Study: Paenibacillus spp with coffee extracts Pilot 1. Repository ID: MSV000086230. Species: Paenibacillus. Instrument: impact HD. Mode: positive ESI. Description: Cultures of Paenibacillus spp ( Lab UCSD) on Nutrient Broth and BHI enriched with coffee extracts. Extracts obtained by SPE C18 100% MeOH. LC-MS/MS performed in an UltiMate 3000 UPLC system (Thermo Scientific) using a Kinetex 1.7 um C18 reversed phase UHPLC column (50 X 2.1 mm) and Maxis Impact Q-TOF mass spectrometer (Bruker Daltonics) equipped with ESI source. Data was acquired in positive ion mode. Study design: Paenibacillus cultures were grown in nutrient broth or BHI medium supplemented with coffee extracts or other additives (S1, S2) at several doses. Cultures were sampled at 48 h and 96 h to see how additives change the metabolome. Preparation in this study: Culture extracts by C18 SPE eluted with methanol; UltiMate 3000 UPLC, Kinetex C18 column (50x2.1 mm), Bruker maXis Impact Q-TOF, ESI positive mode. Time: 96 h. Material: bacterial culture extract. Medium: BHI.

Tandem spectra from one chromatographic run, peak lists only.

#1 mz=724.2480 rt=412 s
184.8647 ... 2
204.8945 ... 2
228.9612 ... 4
266.8743 ... 2
409.7610 ... 2
519.2675 ... 2
685.4376 ... 100
686.4401 ... 41
687.4443 ... 5
720.4766 ... 3
724.2469 ... 39

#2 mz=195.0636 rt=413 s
83.0201 ... 8
109.0044 ... 5
110.0349 ... 30
111.0193 ... 7
123.0087 ... 20
138.0348 ... 100
139.0400 ... 7
195.0630 ... 21

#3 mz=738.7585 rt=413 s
184.8606 ... 3
266.8762 ... 7
346.7889 ... 4
409.2567 ... 4
435.2779 ... 5
438.7764 ... 6
473.9861 ... 4
519.2633 ... 6
525.8479 ... 3
583.3931 ... 8
699.9777 ... 4
723.9922 ... 15
724.0489 ... 3
724.2435 ... 18
724.4977 ... 15
724.6851 ... 5
724.7455 ... 6
735.2502 ... 6
738.7581 ... 100

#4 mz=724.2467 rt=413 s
104.9576 ... 3
184.8644 ... 4
186.9687 ... 3
228.9631 ... 5
254.9619 ... 3
348.8815 ... 2
496.8315 ... 2
583.3953 ... 2
587.5518 ... 3
685.4376 ... 100
686.4402 ... 35
687.4442 ... 7
688.4633 ... 2
721.4052 ... 2
721.4804 ... 3
724.2465 ... 48

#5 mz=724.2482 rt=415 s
184.8625 ... 3
228.9623 ... 5
244.8270 ... 2
346.7780 ... 3
438.2828 ... 3
525.3439 ... 3
663.4487 ... 2
685.4378 ... 100
686.4400 ... 37
687.4431 ... 8
721.3894 ... 3
724.2462 ... 49

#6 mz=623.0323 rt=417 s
184.8642 ... 14
269.9182 ... 6
274.9143 ... 7
288.9130 ... 5
289.9291 ... 8
309.9400 ... 6
311.9348 ... 7
331.9417 ... 14
351.9527 ... 7
353.9449 ... 6
373.9540 ... 6
393.9614 ... 21
413.9700 ... 17
415.9642 ... 14
455.9821 ... 16
457.9771 ... 7
475.9857 ... 17
477.9853 ... 47
540.0024 ... 100
541.0028 ... 12
558.0139 ... 35
623.0306 ... 82

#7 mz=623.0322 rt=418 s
184.8637 ... 15
214.9461 ... 5
228.9639 ... 8
269.9218 ... 5
284.7974 ... 9
289.9276 ... 7
290.9147 ... 8
291.9212 ... 5
309.9361 ... 5
329.9432 ... 9
331.9436 ... 14
351.9516 ... 6
393.9612 ... 24
413.9697 ... 14
415.9623 ... 13
455.9844 ... 13
475.9895 ... 20
477.9846 ... 29
540.0043 ... 83
541.0000 ... 7
558.0146 ... 31
623.0325 ... 100

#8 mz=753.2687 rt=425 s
88.0707 ... 12
104.9550 ... 7
184.8621 ... 12
266.8773 ... 8
519.2590 ... 26
520.2646 ... 9
587.5446 ... 13
642.4217 ... 8
670.4618 ... 7
685.4374 ... 21
686.4387 ... 19
738.5057 ... 33
738.7547 ... 39
739.0080 ... 34
739.2590 ... 23
739.5071 ... 10
749.5029 ... 13
749.7657 ... 52
750.0151 ... 72
750.2676 ... 36
750.5223 ... 21
753.2687 ... 100

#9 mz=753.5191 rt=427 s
104.9544 ... 8
184.8643 ... 14
228.9643 ... 8
348.8802 ... 8
519.2577 ... 15
587.5519 ... 20
588.5526 ... 18
685.4352 ... 39
686.4331 ... 25
724.2540 ... 14
738.5129 ... 34
738.7540 ... 46
739.0101 ... 57
739.2573 ... 30
739.5104 ... 12
749.7638 ... 33
750.0163 ... 49
750.2723 ... 46
750.5175 ... 37
750.7615 ... 13
751.0140 ... 8
753.5214 ... 100

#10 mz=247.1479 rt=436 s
65.9915 ... 3
103.0159 ... 4
104.9558 ... 3
107.0247 ... 10
124.0534 ... 100
125.0566 ... 4
148.0566 ... 28
153.0364 ... 2
165.0859 ... 9
166.9809 ... 4
184.8636 ... 5
185.8657 ... 3
189.0878 ... 3

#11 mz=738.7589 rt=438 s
104.9579 ... 2
184.8619 ... 3
228.9644 ... 3
438.2778 ... 2
467.3056 ... 3
496.3258 ... 3
519.2619 ... 2
525.3533 ... 2
554.3715 ... 2
583.3916 ... 2
587.5512 ... 5
612.4122 ... 3
670.9520 ... 2
699.4684 ... 2
723.9962 ... 7
724.2452 ... 16
724.4985 ... 8
724.7513 ... 4
725.0093 ... 2
735.2527 ... 2
735.5121 ... 3
738.7596 ... 100

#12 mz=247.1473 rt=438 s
83.0183 ... 7
107.0243 ... 10
124.0530 ... 100
148.0586 ... 25
149.0597 ... 3
154.0429 ... 3
165.0867 ... 7
166.9796 ... 4
184.8632 ... 4
189.0924 ... 3

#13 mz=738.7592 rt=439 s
172.9522 ... 2
186.9708 ... 2
228.9625 ... 2
244.9357 ... 2
380.2345 ... 2
409.2645 ... 2
438.2783 ... 2
496.3185 ... 3
496.8212 ... 2
519.2553 ... 4
525.3511 ... 2
583.3936 ... 2
587.5495 ... 4
612.4163 ... 2
724.0004 ... 8
724.2482 ... 12
724.4985 ... 10
724.7435 ... 3
724.9878 ... 2
735.5057 ... 2
735.7528 ... 2
738.7579 ... 100

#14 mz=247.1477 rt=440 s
80.9051 ... 3
83.0188 ... 5
104.9568 ... 4
107.0232 ... 10
124.0532 ... 100
125.0540 ... 6
148.0568 ... 18
165.0861 ... 8
166.9797 ... 4

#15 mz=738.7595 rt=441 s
186.9697 ... 2
228.9638 ... 2
477.1956 ... 1
519.2538 ... 2
525.3441 ... 1
583.3866 ... 3
587.5493 ... 3
588.5453 ... 2
612.4140 ... 2
612.9175 ... 2
670.4424 ... 3
685.4341 ... 2
695.4810 ... 1
723.9980 ... 8
724.2488 ... 12
724.4979 ... 6
724.7494 ... 3
735.5074 ... 1
735.8961 ... 2
736.0980 ... 2
736.2991 ... 2
738.7579 ... 100

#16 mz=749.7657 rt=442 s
184.8628 ... 16
186.9682 ... 9
228.9589 ... 10
268.9835 ... 13
366.8061 ... 10
438.2795 ... 12
474.3138 ... 9
496.3261 ... 12
519.2597 ... 26
520.2606 ... 14
525.3539 ... 13
583.8936 ... 9
587.5493 ... 21
588.5467 ... 10
641.4395 ... 9
685.4373 ... 52
686.4366 ... 16
728.5129 ... 13
738.5016 ... 12
738.7620 ... 20
746.5084 ... 9
749.7683 ... 100

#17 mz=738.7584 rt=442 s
380.2343 ... 2
435.2788 ... 2
438.2793 ... 2
438.7798 ... 2
467.3010 ... 2
496.3206 ... 2
512.9971 ... 2
519.2545 ... 2
525.3387 ... 2
554.3699 ... 2
583.3872 ... 2
587.5507 ... 4
699.4670 ... 2
723.9925 ... 3
724.2498 ... 7
724.4969 ... 9
724.7538 ... 4
724.9983 ... 2
735.2490 ... 3
735.5054 ... 2
735.7417 ... 2
738.7575 ... 100

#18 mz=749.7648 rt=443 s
88.0716 ... 12
176.0393 ... 8
228.9620 ... 8
240.9462 ... 8
409.2557 ... 8
415.9232 ... 7
438.7940 ... 9
467.3039 ... 10
496.3267 ... 13
519.2534 ... 13
520.2576 ... 14
525.3466 ... 8
554.3610 ... 9
587.5408 ... 15
685.4370 ... 33
686.4385 ... 13
728.9913 ... 7
738.5018 ... 10
738.7595 ... 14
739.2614 ... 15
747.6995 ... 10
749.7648 ... 100

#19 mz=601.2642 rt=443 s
104.9559 ... 9
153.9564 ... 2
172.9512 ... 3
176.0413 ... 3
184.8637 ... 10
186.9692 ... 10
226.8541 ... 3
254.9630 ... 3
268.9803 ... 2
284.8001 ... 5
346.7761 ... 2
519.2581 ... 100
520.2631 ... 36
521.2654 ... 7
599.5203 ... 4

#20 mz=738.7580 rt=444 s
409.2607 ... 1
438.2760 ... 2
496.3198 ... 2
496.8338 ... 2
519.2594 ... 2
525.3431 ... 2
525.8441 ... 1
583.3918 ... 3
587.5513 ... 5
641.4299 ... 2
671.4578 ... 1
699.4739 ... 1
723.9959 ... 3
724.2451 ... 7
724.4952 ... 7
724.7429 ... 3
725.0004 ... 2
725.2463 ... 1
735.5031 ... 2
736.5048 ... 1
736.8890 ... 1
738.7572 ... 100

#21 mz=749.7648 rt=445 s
88.0711 ... 14
184.8616 ... 9
186.9688 ... 9
228.9617 ... 8
254.9650 ... 12
268.9779 ... 9
435.2767 ... 8
438.2812 ... 8
473.9821 ... 7
519.2542 ... 30
520.2605 ... 13
525.3503 ... 9
554.3679 ... 10
587.5449 ... 20
685.4376 ... 47
686.4412 ... 16
728.4975 ... 7
738.5058 ... 14
738.7557 ... 22
739.0135 ... 10
739.5156 ... 9
749.7653 ... 100

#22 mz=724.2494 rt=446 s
685.4385 ... 100
686.4410 ... 38
687.4439 ... 5
724.2469 ... 28

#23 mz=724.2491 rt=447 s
685.4379 ... 100
686.4417 ... 34
687.4457 ... 7
724.2486 ... 20

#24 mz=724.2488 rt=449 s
685.4376 ... 100
686.4408 ... 35
687.4454 ... 7
724.2485 ... 25

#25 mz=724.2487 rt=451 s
685.4373 ... 100
686.4415 ... 41
687.4453 ... 9
724.2488 ... 23

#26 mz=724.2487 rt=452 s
685.4385 ... 100
686.4419 ... 40
687.4466 ... 8
724.2485 ... 23

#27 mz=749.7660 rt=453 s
88.0719 ... 8
176.0391 ... 4
186.9700 ... 8
268.9827 ... 5
400.7472 ... 4
409.2527 ... 6
435.2871 ... 4
438.2785 ... 5
473.9735 ... 4
519.2507 ... 16
583.8943 ... 4
587.5473 ... 8
612.4177 ... 5
670.4564 ... 5
685.4415 ... 31
686.4384 ... 13
709.7277 ... 4
738.5130 ... 12
738.7616 ... 11
739.0071 ... 6
746.2462 ... 4
749.7652 ... 100

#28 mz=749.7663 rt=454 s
117.0556 ... 6
184.8649 ... 8
186.9685 ... 7
254.9656 ... 9
396.9250 ... 6
409.2566 ... 6
410.2626 ... 8
438.7827 ... 6
519.2564 ... 22
525.3428 ... 18
583.3899 ... 13
587.5523 ... 7
612.9177 ... 10
685.4387 ... 37
686.4451 ... 18
738.5081 ... 13
738.7560 ... 15
739.0085 ... 13
739.2581 ... 7
747.6909 ... 7
748.1115 ... 7
749.7643 ... 100

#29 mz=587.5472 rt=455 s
64.9319 ... 1
104.9553 ... 3
166.9805 ... 1
172.9519 ... 1
176.0396 ... 1
176.9879 ... 1
184.8660 ... 3
186.9700 ... 3
202.8788 ... 1
254.9630 ... 1
266.8757 ... 1
277.0896 ... 1
519.2589 ... 11
520.2620 ... 5
521.2578 ... 1
585.5283 ... 1
587.5482 ... 100

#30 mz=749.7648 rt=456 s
88.0714 ... 14
104.9550 ... 10
172.9570 ... 10
186.0965 ... 8
228.9640 ... 16
268.9893 ... 8
409.2590 ... 12
415.9345 ... 8
435.2739 ... 8
438.2800 ... 11
454.9567 ... 8
467.2975 ... 10
519.2610 ... 16
520.2594 ... 8
554.3727 ... 12
554.8683 ... 9
670.4617 ... 8
685.4376 ... 62
686.4437 ... 15
738.5111 ... 16
738.7602 ... 19
749.7679 ... 100

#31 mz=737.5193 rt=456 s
186.9701 ... 30
228.9617 ... 51
254.9632 ... 34
409.2604 ... 45
415.9325 ... 31
416.2641 ... 36
438.7800 ... 27
496.3248 ... 27
519.2596 ... 30
525.3505 ... 32
525.8521 ... 31
554.3636 ... 47
583.3988 ... 36
587.5490 ... 51
699.4812 ... 38
699.9782 ... 32
723.9953 ... 46
724.2478 ... 100
724.5050 ... 89
724.7516 ... 52
724.9984 ... 56
735.5094 ... 46

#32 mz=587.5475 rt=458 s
104.9569 ... 2
172.9511 ... 1
175.0102 ... 1
176.0360 ... 1
176.9846 ... 1
184.8647 ... 3
185.8644 ... 1
186.9695 ... 2
254.9665 ... 2
266.8704 ... 1
336.9687 ... 1
519.2568 ... 14
520.2643 ... 4
521.2675 ... 1
529.8902 ... 1
585.4490 ... 1
585.5319 ... 1
587.5466 ... 100

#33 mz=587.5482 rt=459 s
104.9559 ... 3
158.9338 ... 1
162.0202 ... 1
172.9514 ... 2
184.8620 ... 4
186.9691 ... 5
254.9629 ... 2
266.8744 ... 1
343.9180 ... 1
357.1273 ... 1
366.8128 ... 1
519.2572 ... 11
520.2656 ... 4
585.4464 ... 1
585.5309 ... 2
587.5460 ... 100

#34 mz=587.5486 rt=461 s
104.9552 ... 4
172.9532 ... 2
176.0404 ... 1
181.0550 ... 1
184.8675 ... 3
186.9711 ... 4
191.0054 ... 1
254.9623 ... 1
266.8738 ... 1
268.9810 ... 1
519.2565 ... 17
520.2607 ... 6
521.2579 ... 1
585.4527 ... 1
585.5363 ... 1
587.5476 ... 100

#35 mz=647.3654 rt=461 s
104.9553 ... 3
146.9769 ... 1
172.9554 ... 1
176.0403 ... 3
184.8629 ... 2
186.9697 ... 3
196.9682 ... 1
214.9468 ... 1
228.9587 ... 1
233.8630 ... 1
254.9610 ... 1
267.8754 ... 1
268.9818 ... 2
301.1589 ... 1
628.7520 ... 1
645.5019 ... 1
647.3649 ... 100

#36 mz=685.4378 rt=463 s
104.9554 ... 1
186.9701 ... 1
519.2579 ... 4
520.2581 ... 1
647.3651 ... 10
648.3706 ... 3
649.3785 ... 1
683.4382 ... 1
685.4380 ... 100

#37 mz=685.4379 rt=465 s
104.9543 ... 1
184.8653 ... 1
186.9705 ... 2
519.2562 ... 3
520.2552 ... 1
647.3632 ... 7
648.3625 ... 2
685.4374 ... 100

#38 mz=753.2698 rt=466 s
88.0709 ... 6
186.9720 ... 4
268.9834 ... 7
409.2587 ... 4
438.2773 ... 4
519.2552 ... 10
685.4403 ... 30
686.4426 ... 14
687.4442 ... 4
738.5069 ... 23
738.7585 ... 46
739.0111 ... 34
739.2615 ... 21
739.5054 ... 9
739.7608 ... 4
749.5098 ... 11
749.7673 ... 42
750.0164 ... 53
750.2668 ... 41
750.5173 ... 12
750.7692 ... 6
753.2693 ... 100

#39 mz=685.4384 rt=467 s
104.9555 ... 1
184.8622 ... 1
186.9703 ... 1
268.9828 ... 1
519.2576 ... 3
520.2711 ... 1
647.3621 ... 5
648.3672 ... 2
685.4380 ... 100

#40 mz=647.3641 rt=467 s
64.9347 ... 2
104.9545 ... 4
132.9548 ... 1
172.9546 ... 1
184.8621 ... 2
185.8607 ... 2
186.9741 ... 3
228.9621 ... 2
235.9664 ... 2
254.9637 ... 1
266.8718 ... 2
268.9802 ... 1
585.5328 ... 3
608.4227 ... 15
609.4208 ... 5
610.4279 ... 1
645.5483 ... 2
647.3649 ... 100

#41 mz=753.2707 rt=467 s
88.0722 ... 6
172.9524 ... 4
186.9725 ... 5
228.9623 ... 4
268.9781 ... 5
519.2627 ... 7
525.3479 ... 3
685.4383 ... 23
686.4402 ... 13
687.4485 ... 4
738.5126 ... 33
738.7615 ... 45
739.0096 ... 34
739.2603 ... 18
739.5121 ... 11
749.5156 ... 12
749.7669 ... 43
750.0156 ... 43
750.2670 ... 39
750.5204 ... 13
750.7704 ... 9
753.2706 ... 100

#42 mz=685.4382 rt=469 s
104.9550 ... 1
176.0379 ... 1
184.8640 ... 1
186.9688 ... 1
196.9682 ... 1
268.9818 ... 1
519.2594 ... 3
520.2599 ... 1
647.3622 ... 2
648.3669 ... 1
685.4372 ... 100

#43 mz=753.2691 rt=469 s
104.9555 ... 3
186.9704 ... 3
254.9662 ... 4
268.9802 ... 4
473.9777 ... 3
519.2648 ... 5
554.3711 ... 3
583.8994 ... 3
685.4396 ... 25
686.4376 ... 16
738.5052 ... 28
738.7587 ... 42
739.0089 ... 33
739.2554 ... 23
739.5131 ... 10
749.5164 ... 11
749.7662 ... 33
750.0159 ... 42
750.2678 ... 39
750.5186 ... 12
750.7654 ... 6
753.2695 ... 100

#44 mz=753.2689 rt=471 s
88.0714 ... 4
409.2546 ... 3
496.3269 ... 3
519.2553 ... 6
554.3635 ... 3
583.3983 ... 3
608.4192 ... 4
685.4380 ... 29
686.4421 ... 14
738.5092 ... 34
738.7575 ... 45
739.0079 ... 28
739.2589 ... 33
739.5072 ... 9
749.5118 ... 11
749.7649 ... 42
750.0156 ... 44
750.2686 ... 31
750.5197 ... 16
750.7630 ... 8
751.0269 ... 3
753.2687 ... 100

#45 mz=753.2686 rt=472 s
186.9707 ... 3
254.9642 ... 3
268.9805 ... 5
493.3270 ... 3
519.2602 ... 5
608.4189 ... 3
685.4382 ... 23
686.4394 ... 16
699.4789 ... 4
738.5043 ... 22
738.7568 ... 44
739.0084 ... 32
739.2571 ... 19
739.5103 ... 13
749.5184 ... 9
749.7658 ... 36
750.0179 ... 39
750.2661 ... 31
750.5145 ... 18
750.7661 ... 7
751.0172 ... 3
753.2686 ... 100

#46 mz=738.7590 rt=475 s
254.9658 ... 2
380.2370 ... 2
380.7365 ... 1
409.2603 ... 2
447.2833 ... 1
473.9754 ... 1
496.3245 ... 1
512.6711 ... 2
519.2601 ... 2
525.3430 ... 2
583.3886 ... 2
641.4368 ... 2
670.4704 ... 1
699.4707 ... 1
723.9965 ... 2
724.2508 ... 2
724.5000 ... 2
724.7546 ... 1
735.8904 ... 1
736.0897 ... 1
736.4956 ... 1
738.7581 ... 100

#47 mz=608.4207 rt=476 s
64.9321 ... 3
104.9548 ... 30
172.9514 ... 5
176.0383 ... 5
184.8632 ... 10
186.9714 ... 10
228.9625 ... 6
254.9644 ... 3
268.9815 ... 9
585.5275 ... 5
605.4101 ... 4
608.4202 ... 100

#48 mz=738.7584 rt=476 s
104.9547 ... 1
254.9613 ... 1
268.9814 ... 2
409.2562 ... 2
409.7576 ... 2
438.2806 ... 1
473.9803 ... 2
493.3264 ... 1
496.3212 ... 2
519.2587 ... 1
525.3367 ... 1
554.3668 ... 2
583.3881 ... 1
583.8979 ... 1
612.9109 ... 1
670.4669 ... 1
723.9958 ... 1
724.2513 ... 2
724.4999 ... 3
736.0960 ... 2
736.2935 ... 1
738.7589 ... 100

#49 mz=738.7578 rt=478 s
104.9544 ... 1
389.2411 ... 1
409.2596 ... 1
435.2757 ... 1
438.2831 ... 2
467.3027 ... 1
473.9665 ... 1
496.3263 ... 2
525.3466 ... 1
554.3618 ... 1
612.4102 ... 1
612.9133 ... 1
641.4317 ... 1
679.4611 ... 1
724.0004 ... 2
724.2451 ... 3
724.4948 ... 2
724.7510 ... 1
736.0874 ... 1
736.4973 ... 1
736.6870 ... 1
738.7575 ... 100

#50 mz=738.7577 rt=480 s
380.2297 ... 2
409.2559 ... 1
415.9308 ... 2
416.2634 ... 1
454.9576 ... 1
473.9750 ... 1
496.3238 ... 2
519.2593 ... 1
525.3461 ... 1
583.3883 ... 1
612.4207 ... 1
612.9120 ... 1
641.4349 ... 2
670.4531 ... 2
724.0016 ... 2
724.2469 ... 3
724.4982 ... 2
724.7462 ... 1
736.0995 ... 2
736.2910 ... 1
736.4877 ... 1
738.7584 ... 100

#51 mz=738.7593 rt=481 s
186.0978 ... 2
186.9704 ... 2
389.2399 ... 1
409.2555 ... 1
409.7611 ... 1
467.2991 ... 1
493.6560 ... 1
496.3253 ... 1
496.8309 ... 2
554.3669 ... 1
554.8771 ... 1
583.3952 ... 1
641.4342 ... 1
670.4562 ... 1
699.4840 ... 1
724.2491 ... 2
724.4968 ... 2
724.7539 ... 1
736.0893 ... 1
736.2963 ... 1
736.4941 ... 1
738.7576 ... 100

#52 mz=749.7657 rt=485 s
88.0711 ... 6
186.9695 ... 6
254.9659 ... 7
268.9793 ... 8
438.7843 ... 6
455.2957 ... 5
519.2552 ... 14
525.3494 ... 7
554.3745 ... 7
583.3926 ... 5
583.8975 ... 6
585.4454 ... 5
612.4106 ... 6
670.4572 ... 6
685.4383 ... 41
686.4388 ... 16
738.5066 ... 24
738.7527 ... 14
739.0048 ... 8
739.2644 ... 8
746.5046 ... 5
749.7645 ... 100

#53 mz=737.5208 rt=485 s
254.9645 ... 57
380.2362 ... 69
415.9243 ... 50
435.2753 ... 52
438.2767 ... 55
473.9743 ... 57
474.3097 ... 71
487.3253 ... 46
496.3200 ... 77
505.3305 ... 54
525.3450 ... 100
554.3663 ... 67
554.8650 ... 47
583.3876 ... 42
612.4133 ... 76
641.4280 ... 75
723.9949 ... 49
724.2435 ... 84
724.4880 ... 80
735.2608 ... 47
735.4958 ... 49
735.8945 ... 56

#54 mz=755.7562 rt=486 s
186.9705 ... 3
268.9826 ... 3
685.4399 ... 18
686.4429 ... 9
738.5082 ... 33
738.7571 ... 54
739.0098 ... 40
739.2594 ... 32
739.5118 ... 13
739.7605 ... 4
752.5146 ... 6
752.7634 ... 10
753.0172 ... 59
753.2709 ... 100
753.3735 ... 2
753.4353 ... 2
753.5190 ... 88
753.6997 ... 5
753.7718 ... 57
753.8408 ... 3
754.0201 ... 26
754.1088 ... 2

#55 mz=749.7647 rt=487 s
88.0715 ... 8
104.9538 ... 8
186.9713 ... 9
228.9615 ... 7
254.9655 ... 12
268.9815 ... 12
409.2640 ... 6
438.2828 ... 8
467.3023 ... 9
519.2631 ... 14
525.3473 ... 8
585.4422 ... 10
612.9208 ... 9
670.4505 ... 7
685.4408 ... 38
686.4417 ... 19
738.5049 ... 18
738.7655 ... 15
739.0083 ... 8
746.2565 ... 7
747.6977 ... 8
749.7631 ... 100

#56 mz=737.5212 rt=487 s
186.0986 ... 51
268.9808 ... 81
409.7599 ... 50
415.9306 ... 96
416.2608 ... 59
438.2763 ... 74
467.3076 ... 55
467.8073 ... 62
493.6596 ... 59
496.3262 ... 66
525.3431 ... 70
525.8452 ... 55
583.3934 ... 100
584.3980 ... 51
585.4438 ... 54
586.4506 ... 55
641.4345 ... 77
641.9381 ... 79
670.4572 ... 73
723.9928 ... 75
724.2482 ... 75
724.4979 ... 50

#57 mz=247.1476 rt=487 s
104.9545 ... 5
107.0234 ... 15
124.0535 ... 100
148.0562 ... 21
165.0862 ... 12
166.9800 ... 9

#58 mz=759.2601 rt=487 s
102.0884 ... 3
172.9509 ... 3
186.9694 ... 6
228.9668 ... 3
254.9646 ... 4
268.9811 ... 6
519.2544 ... 3
724.2537 ... 4
724.4895 ... 2
738.5096 ... 43
738.7576 ... 100
739.0099 ... 74
739.2593 ... 49
739.3635 ... 3
739.5115 ... 30
739.7651 ... 5
742.7772 ... 2
748.6518 ... 3
756.3024 ... 3
756.4985 ... 3
757.0197 ... 3
757.4705 ... 4

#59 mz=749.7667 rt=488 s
88.0712 ... 10
104.9566 ... 7
254.9661 ... 8
268.9809 ... 11
380.2373 ... 7
435.2786 ... 7
438.2790 ... 11
493.3178 ... 6
496.3269 ... 7
519.2532 ... 8
525.3428 ... 7
583.8932 ... 7
612.9205 ... 7
670.4577 ... 7
685.4365 ... 46
686.4396 ... 17
699.9704 ... 7
738.5128 ... 15
738.7488 ... 19
739.0090 ... 7
747.7015 ... 8
749.7670 ... 100

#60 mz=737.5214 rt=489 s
186.9692 ... 98
380.2372 ... 60
409.2580 ... 100
415.9299 ... 53
435.2762 ... 47
438.2817 ... 74
438.7824 ... 82
447.2804 ... 51
454.9562 ... 58
467.8051 ... 61
473.9763 ... 54
496.3219 ... 91
512.6720 ... 50
525.3479 ... 99
554.3669 ... 88
554.8701 ... 72
583.3929 ... 81
583.8942 ... 50
585.4482 ... 66
670.4553 ... 52
724.2441 ... 80
724.7501 ... 71

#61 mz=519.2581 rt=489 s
64.9329 ... 1
104.9554 ... 12
166.9833 ... 2
175.0063 ... 2
176.0398 ... 2
176.9870 ... 2
184.8616 ... 1
186.9717 ... 5
187.9729 ... 1
196.9693 ... 2
437.1919 ... 2
517.3687 ... 3
519.2573 ... 100

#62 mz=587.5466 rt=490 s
104.9553 ... 4
172.9512 ... 3
176.0382 ... 3
184.8642 ... 2
186.9688 ... 7
187.9722 ... 1
268.9829 ... 2
302.8515 ... 1
519.2581 ... 17
520.2575 ... 8
529.3859 ... 2
585.4469 ... 22
585.5264 ... 3
587.5469 ... 100

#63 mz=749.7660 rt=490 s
88.0713 ... 21
186.9675 ... 9
215.1224 ... 7
244.1455 ... 8
254.9631 ... 10
409.2567 ... 10
435.2769 ... 7
438.2748 ... 7
496.3176 ... 8
505.3280 ... 7
519.2599 ... 9
525.3481 ... 14
587.5402 ... 7
641.4338 ... 12
670.4597 ... 7
685.4385 ... 77
686.4444 ... 30
738.5052 ... 20
738.7532 ... 15
738.9988 ... 11
746.2548 ... 12
749.7657 ... 100
